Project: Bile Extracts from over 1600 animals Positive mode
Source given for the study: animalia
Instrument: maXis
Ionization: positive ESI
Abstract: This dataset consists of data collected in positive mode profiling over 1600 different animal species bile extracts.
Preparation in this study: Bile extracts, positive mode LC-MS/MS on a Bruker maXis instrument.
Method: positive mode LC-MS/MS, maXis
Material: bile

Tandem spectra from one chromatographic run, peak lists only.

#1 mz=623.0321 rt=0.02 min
mz_values = [331.9536, 393.9690, 413.9761, 415.9719, 455.9881, 475.9942, 477.9902, 540.0062, 558.0186, 623.0332];
intensity_values = [13, 24, 18, 18, 21, 23, 40, 100, 35, 97];

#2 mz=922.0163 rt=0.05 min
mz_values = [485.8931, 677.8348, 789.9814, 922.0204];
intensity_values = [4, 4, 4, 100];

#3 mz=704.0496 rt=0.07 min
mz_values = [340.2119, 540.0140, 602.0316, 643.8673, 644.0120, 644.9918, 681.0036, 685.9523];
intensity_values = [6, 4, 7, 10, 100, 14, 5, 6];

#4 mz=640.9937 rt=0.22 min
mz_values = [159.0512, 167.9846, 191.0790, 207.0532, 207.9755, 219.0861, 331.1534, 359.1685, 381.1386, 477.1077];
intensity_values = [10, 10, 100, 52, 10, 42, 13, 21, 10, 21];

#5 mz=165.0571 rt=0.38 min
mz_values = [95.0538, 103.0571, 104.0588, 107.0473, 119.0510, 120.0834, 121.0882, 123.0447, 124.0506, 149.1104];
intensity_values = [33, 100, 8, 5, 18, 97, 16, 19, 7, 5];

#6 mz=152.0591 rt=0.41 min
mz_values = [107.0404, 109.0486, 110.0373, 111.0391, 128.0479, 134.0544, 135.0312, 136.0389, 139.0697, 152.0568];
intensity_values = [17, 11, 59, 12, 33, 14, 100, 6, 5, 45];

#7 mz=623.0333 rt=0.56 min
mz_values = [331.9537, 393.9677, 413.9753, 455.9894, 475.9883, 477.9887, 540.0063, 541.0131, 558.0188, 623.0328];
intensity_values = [19, 27, 19, 23, 19, 39, 100, 13, 35, 75];

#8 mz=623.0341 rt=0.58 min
mz_values = [331.9496, 393.9711, 413.9773, 415.9710, 455.9866, 475.9954, 477.9876, 540.0058, 558.0179, 623.0336];
intensity_values = [12, 31, 17, 18, 22, 23, 38, 100, 38, 87];

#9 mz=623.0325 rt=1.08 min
mz_values = [393.9706, 413.9733, 415.9735, 455.9871, 475.9929, 477.9890, 540.0060, 541.0080, 558.0170, 623.0319];
intensity_values = [29, 15, 15, 22, 25, 42, 100, 12, 36, 87];

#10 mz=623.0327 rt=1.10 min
mz_values = [331.9548, 393.9702, 413.9764, 415.9713, 455.9836, 475.9938, 477.9884, 540.0058, 558.0181, 623.0319];
intensity_values = [15, 26, 18, 18, 23, 28, 41, 100, 36, 93];

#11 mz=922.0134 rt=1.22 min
mz_values = [460.5476, 568.0449, 583.1041, 680.1607, 766.1038, 808.4879, 838.2844, 922.0142];
intensity_values = [4, 3, 4, 3, 6, 3, 3, 100];

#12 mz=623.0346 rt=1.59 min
mz_values = [331.9550, 393.9685, 413.9769, 415.9739, 455.9879, 475.9942, 477.9872, 540.0070, 558.0190, 623.0313];
intensity_values = [15, 25, 21, 17, 20, 21, 45, 100, 33, 83];

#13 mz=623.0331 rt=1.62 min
mz_values = [331.9527, 393.9702, 413.9781, 415.9733, 455.9853, 475.9944, 477.9895, 540.0056, 558.0182, 623.0319];
intensity_values = [16, 26, 17, 16, 23, 24, 43, 93, 36, 100];

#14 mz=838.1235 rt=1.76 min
mz_values = [144.0563, 144.0819, 145.0794, 171.0956, 217.0983, 218.1075, 622.0294, 623.0360, 644.0248];
intensity_values = [4, 23, 3, 3, 38, 5, 100, 16, 4];

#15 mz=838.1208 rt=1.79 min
mz_values = [144.0581, 144.0818, 145.0908, 217.0992, 218.1027, 540.0138, 621.8733, 622.0241, 623.0294, 624.0220];
intensity_values = [6, 30, 5, 28, 6, 4, 5, 100, 18, 4];

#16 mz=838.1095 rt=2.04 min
mz_values = [144.0837, 145.0815, 217.0964, 540.0104, 621.9116, 622.0262, 622.9688, 623.0259, 624.0132, 644.0142];
intensity_values = [39, 5, 32, 8, 6, 100, 6, 11, 6, 6];

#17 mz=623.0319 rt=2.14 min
mz_values = [331.9516, 393.9715, 413.9803, 415.9678, 455.9879, 475.9926, 477.9891, 540.0059, 558.0172, 623.0303];
intensity_values = [13, 23, 12, 15, 18, 27, 44, 100, 32, 88];

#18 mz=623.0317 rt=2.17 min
mz_values = [331.9565, 393.9726, 413.9712, 415.9701, 455.9877, 475.9927, 477.9887, 540.0052, 558.0154, 623.0336];
intensity_values = [15, 27, 14, 15, 22, 20, 43, 100, 36, 93];

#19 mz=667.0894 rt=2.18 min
mz_values = [188.0016, 250.9282, 308.1989, 393.9709, 540.0081, 621.8823, 621.9319, 622.0239, 622.9455, 623.0390];
intensity_values = [5, 5, 6, 6, 6, 6, 10, 100, 6, 25];

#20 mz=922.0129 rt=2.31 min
mz_values = [97.9053, 104.1057, 261.0618, 301.1358, 420.0804, 427.2054, 617.2129, 922.0139];
intensity_values = [4, 4, 4, 4, 4, 3, 4, 100];

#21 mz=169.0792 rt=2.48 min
mz_values = [104.0134, 107.0513, 115.0572, 141.0640, 142.0411, 142.0617, 169.0786];
intensity_values = [2, 3, 14, 2, 1, 3, 100];

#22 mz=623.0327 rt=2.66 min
mz_values = [331.9507, 393.9702, 413.9764, 455.9898, 475.9928, 477.9912, 540.0062, 541.0042, 558.0176, 623.0331];
intensity_values = [14, 19, 15, 20, 24, 40, 100, 12, 36, 98];

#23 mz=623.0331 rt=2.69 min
mz_values = [393.9697, 413.9762, 415.9722, 455.9863, 475.9958, 477.9901, 540.0069, 541.0129, 558.0178, 623.0317];
intensity_values = [32, 21, 16, 25, 33, 43, 100, 14, 33, 95];

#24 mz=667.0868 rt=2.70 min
mz_values = [213.1307, 415.9797, 477.1638, 477.9984, 539.9650, 540.0026, 541.0060, 621.9310, 622.0299, 623.0203];
intensity_values = [7, 7, 7, 7, 7, 21, 8, 10, 100, 23];

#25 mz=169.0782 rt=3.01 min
mz_values = [108.0616, 115.0167, 115.0561, 142.0344, 142.0584, 142.1011, 151.0764, 163.0964, 169.0774];
intensity_values = [3, 3, 14, 3, 4, 3, 2, 3, 100];

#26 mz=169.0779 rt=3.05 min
mz_values = [114.0639, 115.0573, 116.0587, 126.0744, 141.0590, 142.0677, 152.0896, 153.0730, 163.0902, 169.0770];
intensity_values = [2, 15, 2, 2, 3, 6, 2, 2, 2, 100];

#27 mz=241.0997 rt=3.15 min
mz_values = [132.0507, 156.0660, 169.0742, 181.0780, 182.0834, 195.0901, 213.1222, 214.0770, 223.0834, 241.0978];
intensity_values = [6, 6, 43, 20, 13, 19, 6, 16, 6, 100];

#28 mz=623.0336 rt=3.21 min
mz_values = [393.9686, 413.9747, 415.9706, 455.9865, 475.9930, 477.9881, 540.0064, 541.0098, 558.0168, 623.0355];
intensity_values = [19, 14, 14, 15, 23, 41, 100, 12, 31, 90];

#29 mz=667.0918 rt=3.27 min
mz_values = [184.0724, 191.0671, 198.1199, 213.1227, 214.1313, 382.1266, 463.2306, 571.8902, 622.0217, 623.0283];
intensity_values = [6, 5, 5, 11, 5, 5, 5, 6, 100, 17];

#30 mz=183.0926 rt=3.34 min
mz_values = [110.0796, 115.0565, 124.0527, 139.0726, 140.0835, 153.1374, 165.0647, 167.0675, 168.0668, 183.0928];
intensity_values = [4, 11, 10, 7, 8, 6, 4, 5, 5, 100];

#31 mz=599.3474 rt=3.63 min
mz_values = [184.0737, 219.0992, 456.3156, 474.2567, 474.3340, 475.3169, 513.1686, 581.3456, 582.3488, 599.3434];
intensity_values = [9, 9, 11, 11, 55, 8, 10, 24, 9, 100];

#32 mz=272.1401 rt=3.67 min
mz_values = [114.0691, 115.0577, 117.0708, 140.0755, 147.0838, 148.0905, 196.1166, 211.0968, 240.1136, 241.1127];
intensity_values = [7, 23, 46, 11, 100, 17, 7, 17, 75, 36];

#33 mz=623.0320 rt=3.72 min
mz_values = [351.9589, 393.9673, 413.9767, 415.9724, 455.9874, 475.9950, 477.9908, 540.0053, 558.0170, 623.0316];
intensity_values = [12, 24, 18, 16, 23, 27, 41, 100, 34, 88];

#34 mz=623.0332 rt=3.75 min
mz_values = [331.9540, 393.9682, 413.9790, 455.9886, 475.9952, 477.9876, 540.0058, 541.0106, 558.0141, 623.0316];
intensity_values = [14, 26, 14, 20, 21, 36, 100, 13, 36, 77];

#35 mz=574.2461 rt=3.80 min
mz_values = [206.1156, 220.1093, 283.2417, 446.3242, 553.3445, 571.2581, 571.3448, 572.2498, 572.3463, 574.2379];
intensity_values = [10, 12, 10, 15, 10, 16, 100, 23, 53, 15];

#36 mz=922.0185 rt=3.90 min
mz_values = [182.0511, 252.1142, 462.2756, 463.2881, 478.2640, 554.2422, 560.2510, 572.2624, 741.2333, 922.0182];
intensity_values = [5, 5, 7, 6, 7, 6, 8, 6, 6, 100];

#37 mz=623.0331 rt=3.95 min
mz_values = [331.9554, 393.9713, 413.9779, 415.9735, 455.9845, 475.9922, 477.9887, 540.0064, 558.0188, 623.0323];
intensity_values = [12, 20, 14, 13, 17, 21, 37, 100, 33, 92];

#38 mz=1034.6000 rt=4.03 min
mz_values = [337.2517, 462.2661, 463.2696, 480.2762, 481.2795, 498.2870, 499.2907, 500.2880, 516.2971, 517.3002];
intensity_values = [12, 79, 25, 100, 31, 98, 30, 10, 56, 17];

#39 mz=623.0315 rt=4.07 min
mz_values = [331.9521, 393.9691, 413.9760, 415.9717, 455.9873, 475.9952, 477.9883, 540.0054, 558.0153, 623.0311];
intensity_values = [13, 22, 17, 14, 20, 24, 39, 100, 35, 93];

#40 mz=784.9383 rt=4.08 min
mz_values = [462.2662, 463.2715, 480.2758, 481.2807, 498.2871, 499.2894, 516.2982, 520.2703, 538.2798, 539.2817];
intensity_values = [63, 20, 72, 22, 65, 22, 40, 29, 100, 29];

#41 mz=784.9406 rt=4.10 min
mz_values = [462.2656, 463.2703, 480.2765, 481.2788, 498.2873, 499.2903, 516.2974, 520.2698, 538.2814, 539.2828];
intensity_values = [67, 20, 70, 19, 64, 21, 39, 29, 100, 31];

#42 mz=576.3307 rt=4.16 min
mz_values = [126.0239, 196.0298, 208.0654, 213.1658, 295.2393, 337.2545, 338.2520, 462.2677, 463.2679, 480.2743];
intensity_values = [28, 25, 70, 17, 16, 48, 16, 100, 38, 33];

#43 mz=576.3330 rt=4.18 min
mz_values = [126.0245, 196.0293, 208.0634, 213.1659, 274.1154, 337.2531, 338.2586, 462.2681, 463.2702, 480.2748];
intensity_values = [34, 18, 54, 20, 20, 58, 16, 100, 28, 29];

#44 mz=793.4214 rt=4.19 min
mz_values = [337.2503, 462.2670, 463.2694, 480.2775, 481.2761, 498.2915, 499.2904, 516.3014, 520.2676, 538.2766];
intensity_values = [22, 100, 36, 86, 24, 68, 19, 25, 15, 57];

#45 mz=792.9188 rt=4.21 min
mz_values = [337.2553, 462.2657, 463.2687, 480.2773, 481.2790, 498.2859, 499.2900, 516.2899, 538.2811, 539.2821];
intensity_values = [29, 100, 29, 97, 33, 71, 25, 30, 57, 18];

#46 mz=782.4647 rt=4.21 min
mz_values = [462.2641, 463.2673, 480.2760, 481.2793, 498.2876, 499.2915, 516.2966, 520.2726, 538.2793, 539.2821];
intensity_values = [84, 23, 100, 29, 97, 28, 58, 29, 98, 26];

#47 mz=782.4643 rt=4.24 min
mz_values = [462.2667, 463.2726, 480.2767, 481.2808, 498.2873, 499.2886, 516.2977, 520.2727, 538.2802, 539.2849];
intensity_values = [75, 20, 85, 31, 79, 24, 50, 32, 100, 24];

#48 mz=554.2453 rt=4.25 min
mz_values = [199.1418, 217.9979, 242.0007, 255.2142, 518.1752, 518.2214, 536.2355, 537.2412, 538.2222, 554.2438];
intensity_values = [1, 2, 6, 1, 1, 3, 19, 5, 1, 100];

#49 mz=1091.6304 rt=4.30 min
mz_values = [462.2679, 463.2771, 480.2775, 481.2852, 482.2838, 498.2884, 499.2926, 516.2980, 517.3045, 518.3007];
intensity_values = [44, 11, 82, 27, 8, 100, 26, 83, 25, 8];

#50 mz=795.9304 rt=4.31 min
mz_values = [462.2630, 463.2690, 480.2786, 481.2842, 498.2854, 499.2881, 520.2697, 538.2783, 539.2781, 560.2606];
intensity_values = [67, 26, 49, 24, 39, 17, 25, 100, 33, 14];

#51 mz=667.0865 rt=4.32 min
mz_values = [126.0700, 159.1184, 184.0859, 365.2364, 504.2788, 540.0056, 621.8912, 622.0275, 623.0303, 665.2690];
intensity_values = [13, 4, 4, 4, 5, 8, 7, 100, 22, 4];

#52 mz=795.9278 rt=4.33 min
mz_values = [337.2540, 462.2658, 463.2748, 480.2755, 481.2818, 498.2874, 516.2921, 520.2628, 538.2826, 539.2814];
intensity_values = [17, 52, 24, 60, 20, 32, 17, 24, 100, 29];

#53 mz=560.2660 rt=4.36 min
mz_values = [168.0986, 169.9875, 184.0740, 211.9581, 211.9976, 462.2623, 524.2295, 541.2224, 558.2345, 560.2639];
intensity_values = [3, 3, 7, 3, 11, 3, 5, 3, 8, 100];

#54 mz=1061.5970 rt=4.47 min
mz_values = [397.3089, 415.3212, 433.3318, 462.2710, 464.2826, 465.2848, 466.2863, 482.2917, 500.3038, 522.2856];
intensity_values = [6, 7, 8, 8, 100, 34, 13, 21, 6, 5];

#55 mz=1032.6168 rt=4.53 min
mz_values = [399.3254, 417.3332, 418.3355, 464.2814, 465.2854, 466.2809, 482.2909, 483.2867, 500.3026, 501.3086];
intensity_values = [8, 10, 4, 100, 31, 11, 25, 6, 21, 6];

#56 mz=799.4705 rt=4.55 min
mz_values = [399.3242, 400.3273, 417.3347, 418.3377, 435.3458, 479.2815, 497.2922, 498.2959, 515.3017, 533.3137];
intensity_values = [84, 24, 100, 31, 6, 16, 32, 10, 6, 7];

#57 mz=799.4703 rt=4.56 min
mz_values = [399.3243, 400.3273, 417.3344, 418.3375, 435.3459, 479.2816, 497.2911, 498.2948, 515.3030, 533.3130];
intensity_values = [79, 25, 100, 30, 5, 17, 32, 9, 6, 7];

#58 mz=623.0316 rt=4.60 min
mz_values = [393.9690, 413.9760, 415.9711, 455.9891, 475.9957, 477.9897, 540.0056, 541.0089, 558.0168, 623.0319];
intensity_values = [23, 14, 18, 20, 24, 40, 100, 12, 34, 94];

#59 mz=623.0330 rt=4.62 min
mz_values = [331.9533, 393.9688, 413.9780, 415.9712, 455.9864, 475.9937, 477.9896, 540.0053, 558.0178, 623.0316];
intensity_values = [14, 24, 14, 16, 22, 25, 42, 100, 37, 97];

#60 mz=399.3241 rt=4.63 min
mz_values = [145.1006, 159.1189, 173.1362, 199.1500, 213.1642, 215.1763, 227.1795, 253.1965, 255.2099, 399.3203];
intensity_values = [41, 53, 29, 31, 36, 23, 23, 17, 31, 100];

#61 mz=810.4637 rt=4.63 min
mz_values = [399.3255, 400.3270, 417.3352, 418.3364, 457.3273, 470.3842, 475.3388, 476.3407, 497.2917, 555.2973];
intensity_values = [76, 23, 100, 34, 26, 15, 63, 19, 30, 21];

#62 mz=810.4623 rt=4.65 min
mz_values = [399.3239, 400.3295, 417.3348, 418.3380, 457.3298, 470.3828, 475.3384, 476.3410, 497.2908, 555.2954];
intensity_values = [80, 22, 100, 31, 38, 17, 67, 19, 32, 26];

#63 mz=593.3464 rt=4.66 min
mz_values = [145.1042, 159.1170, 213.1643, 241.1973, 381.3009, 399.3237, 400.3280, 401.3311, 417.3356, 418.3346];
intensity_values = [3, 3, 4, 4, 4, 100, 28, 4, 26, 10];

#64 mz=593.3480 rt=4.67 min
mz_values = [159.1165, 253.1985, 255.2062, 381.3165, 399.3226, 400.3256, 401.3308, 417.3372, 418.3380];
intensity_values = [4, 3, 4, 4, 100, 30, 4, 32, 11];

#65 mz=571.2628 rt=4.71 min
mz_values = [457.3203, 475.3354, 476.3489, 535.2357, 536.2437, 553.2491, 554.2274, 554.2651, 555.2401, 571.2623];
intensity_values = [3, 8, 3, 4, 1, 16, 3, 5, 1, 100];

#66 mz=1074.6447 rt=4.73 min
mz_values = [399.3239, 417.3351, 418.3347, 475.3401, 479.2804, 497.2915, 533.3135, 550.3425, 555.2971, 985.6699];
intensity_values = [36, 100, 35, 39, 30, 75, 43, 35, 48, 46];

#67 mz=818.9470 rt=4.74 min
mz_values = [399.3262, 400.3283, 417.3347, 418.3369, 457.3278, 470.3821, 475.3356, 476.3412, 497.2943, 555.2958];
intensity_values = [94, 26, 85, 36, 42, 30, 100, 31, 31, 40];

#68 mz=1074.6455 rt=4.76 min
mz_values = [399.3247, 417.3338, 470.3838, 475.3413, 497.2914, 533.3143, 550.3386, 555.2969, 985.6664, 1007.6504];
intensity_values = [37, 100, 29, 39, 77, 35, 33, 42, 44, 29];

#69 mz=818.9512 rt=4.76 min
mz_values = [399.3254, 400.3337, 417.3381, 418.3441, 457.3325, 470.3849, 475.3395, 476.3446, 497.2954, 555.2925];
intensity_values = [100, 26, 94, 33, 35, 22, 76, 23, 29, 30];

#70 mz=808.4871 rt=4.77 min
mz_values = [399.3247, 400.3297, 417.3358, 418.3393, 457.3268, 470.3823, 475.3397, 476.3427, 497.2941, 555.2968];
intensity_values = [68, 19, 100, 23, 22, 19, 54, 12, 31, 20];

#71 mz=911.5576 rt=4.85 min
mz_values = [399.3240, 400.3255, 401.3314, 417.3369, 418.3408, 419.3456, 479.2840, 480.2785, 497.2874, 498.2934];
intensity_values = [100, 28, 4, 67, 18, 5, 7, 4, 10, 5];

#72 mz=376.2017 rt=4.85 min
mz_values = [117.0714, 147.0526, 147.0820, 158.0991, 242.1275, 244.1459, 316.1779, 344.1742, 345.1819, 376.2023];
intensity_values = [23, 7, 38, 6, 10, 9, 21, 100, 16, 22];

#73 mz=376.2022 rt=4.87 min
mz_values = [117.0691, 147.0821, 225.1240, 244.1435, 253.1290, 316.1765, 344.1079, 344.1768, 345.1788, 376.2059];
intensity_values = [14, 32, 15, 24, 8, 16, 7, 100, 18, 9];

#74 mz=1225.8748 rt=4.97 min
mz_values = [255.2117, 257.2270, 355.2620, 356.2657, 373.2722, 374.2754, 391.2829, 392.2864, 781.5620, 817.5857];
intensity_values = [5, 9, 46, 12, 100, 27, 30, 8, 6, 4];

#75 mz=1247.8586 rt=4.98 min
mz_values = [373.2755, 426.3210, 431.2755, 432.2795, 433.2815, 449.2856, 839.5653, 840.5698];
intensity_values = [3, 4, 100, 26, 4, 9, 19, 10];

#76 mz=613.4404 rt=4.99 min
mz_values = [167.1074, 175.1528, 203.1815, 255.2122, 257.2224, 285.2558, 355.2621, 356.2664, 373.2747, 374.2825];
intensity_values = [17, 9, 24, 29, 29, 12, 100, 35, 69, 15];

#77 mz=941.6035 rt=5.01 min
mz_values = [399.3257, 400.3276, 417.3339, 418.3394, 419.3411, 462.2646, 479.2840, 480.2802, 497.2925, 498.2970];
intensity_values = [100, 42, 80, 28, 10, 13, 14, 16, 18, 14];

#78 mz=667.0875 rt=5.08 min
mz_values = [184.0793, 415.9741, 477.9897, 478.9650, 540.0006, 571.2610, 622.0281, 623.0363];
intensity_values = [11, 5, 6, 3, 9, 4, 100, 19];

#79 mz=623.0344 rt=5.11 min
mz_values = [393.9700, 413.9745, 415.9706, 455.9870, 475.9950, 477.9912, 540.0075, 541.0045, 558.0212, 623.0346];
intensity_values = [20, 16, 12, 20, 21, 46, 100, 11, 31, 97];

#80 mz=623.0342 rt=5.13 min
mz_values = [393.9707, 413.9727, 415.9719, 455.9836, 475.9932, 477.9911, 540.0061, 541.0121, 558.0187, 623.0312];
intensity_values = [23, 16, 16, 20, 26, 40, 100, 13, 33, 84];

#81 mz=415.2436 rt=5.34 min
mz_values = [119.0873, 125.0965, 145.1045, 169.1099, 184.0723, 227.1819, 379.3057, 381.3331, 413.2418, 415.2442];
intensity_values = [9, 8, 10, 7, 27, 9, 7, 7, 7, 100];

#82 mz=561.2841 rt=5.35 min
mz_values = [142.9427, 144.9365, 148.0044, 184.0714, 522.2430, 526.2994, 540.2740, 559.2134, 559.2482, 561.2822];
intensity_values = [50, 2, 5, 8, 3, 3, 5, 3, 3, 100];

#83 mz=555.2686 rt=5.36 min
mz_values = [184.0752, 457.3275, 458.3312, 475.2643, 475.3333, 476.3388, 519.2626, 537.2583, 538.2565, 555.2669];
intensity_values = [15, 19, 8, 14, 100, 33, 9, 25, 10, 57];

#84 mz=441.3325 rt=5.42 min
mz_values = [110.0750, 111.0790, 125.0046, 132.0912, 133.1036, 143.0847, 144.0715, 184.0706, 229.0630, 441.3301];
intensity_values = [4, 4, 6, 5, 5, 7, 4, 9, 4, 100];

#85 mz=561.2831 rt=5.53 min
mz_values = [129.0697, 142.9099, 142.9390, 144.9387, 184.0743, 381.3231, 441.3350, 507.2961, 528.2837, 528.3232];
intensity_values = [5, 9, 100, 9, 32, 5, 9, 7, 6, 6];

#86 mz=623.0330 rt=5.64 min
mz_values = [331.9536, 393.9722, 413.9771, 455.9858, 475.9922, 477.9890, 540.0057, 541.0078, 558.0168, 623.0341];
intensity_values = [15, 18, 15, 24, 22, 43, 96, 15, 30, 100];

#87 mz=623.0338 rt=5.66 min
mz_values = [331.9550, 393.9700, 413.9790, 455.9913, 475.9919, 477.9894, 540.0062, 541.0073, 558.0173, 623.0323];
intensity_values = [14, 22, 14, 22, 25, 36, 100, 11, 32, 86];

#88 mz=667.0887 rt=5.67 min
mz_values = [184.0745, 477.9834, 539.9822, 558.0184, 621.9431, 622.0285, 623.0312];
intensity_values = [28, 6, 5, 3, 10, 100, 16];

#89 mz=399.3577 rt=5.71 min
mz_values = [109.0982, 129.1015, 144.1045, 145.1021, 161.1312, 184.0747, 199.1482, 366.2252, 366.2621, 382.3317];
intensity_values = [5, 18, 100, 8, 18, 10, 5, 6, 9, 5];

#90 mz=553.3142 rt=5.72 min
mz_values = [184.0769, 399.3216, 400.3324, 437.3406, 438.3429, 455.3478, 456.3471, 457.3509, 473.3607, 475.3388];
intensity_values = [60, 31, 24, 59, 17, 82, 37, 24, 24, 100];

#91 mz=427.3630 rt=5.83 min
mz_values = [129.1018, 130.0848, 144.1040, 145.1088, 161.1318, 172.1105, 184.0728, 368.3128, 425.3577, 427.3639];
intensity_values = [32, 19, 100, 17, 22, 51, 41, 19, 20, 51];

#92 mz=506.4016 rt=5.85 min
mz_values = [104.1100, 105.1135, 125.0022, 132.1054, 133.1113, 184.0724, 444.2575, 445.2473, 506.4045];
intensity_values = [89, 7, 6, 27, 3, 34, 4, 3, 100];

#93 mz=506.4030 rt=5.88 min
mz_values = [104.1100, 132.1047, 184.0757, 215.1873, 230.1304, 325.2733, 356.2678, 444.2742, 445.2522, 506.3984];
intensity_values = [100, 28, 68, 5, 6, 6, 6, 5, 5, 90];

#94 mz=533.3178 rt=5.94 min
mz_values = [125.0068, 159.1225, 184.0742, 213.1639, 227.1884, 381.3119, 399.3198, 400.3266, 417.3340, 475.2834];
intensity_values = [9, 14, 43, 10, 14, 10, 100, 38, 32, 9];

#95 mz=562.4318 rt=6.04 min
mz_values = [135.1198, 147.1189, 149.1339, 161.1337, 175.1510, 215.1834, 247.1707, 275.1994, 357.2769, 358.2808];
intensity_values = [10, 11, 8, 20, 9, 8, 7, 11, 100, 30];

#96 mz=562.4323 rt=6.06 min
mz_values = [147.1171, 149.1351, 161.1344, 175.1482, 184.0769, 207.1400, 247.1684, 275.2018, 357.2765, 358.2781];
intensity_values = [12, 12, 17, 13, 13, 10, 10, 10, 100, 22];

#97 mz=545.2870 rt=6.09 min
mz_values = [104.1072, 142.8974, 142.9402, 144.9394, 184.0744, 255.1826, 355.2234, 399.1996, 489.2926, 545.2792];
intensity_values = [7, 6, 100, 7, 44, 8, 5, 5, 7, 28];

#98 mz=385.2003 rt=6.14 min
mz_values = [143.9929, 144.9965, 184.0788, 213.1627, 263.1954, 312.1752, 313.1809, 314.1815, 383.2256, 385.2000];
intensity_values = [6, 30, 7, 5, 16, 9, 100, 11, 13, 15];

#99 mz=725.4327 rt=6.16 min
mz_values = [105.0042, 177.0243, 184.0756, 195.0332, 241.2155, 313.1792, 363.2182, 367.2189, 383.2150, 385.2014];
intensity_values = [85, 85, 37, 29, 32, 77, 72, 64, 52, 100];

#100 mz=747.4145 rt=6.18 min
mz_values = [144.9952, 184.0760, 263.1999, 313.1807, 314.1815, 383.2185, 384.2169, 385.1998, 386.2072, 401.1509];
intensity_values = [13, 37, 8, 76, 14, 56, 25, 100, 24, 9];
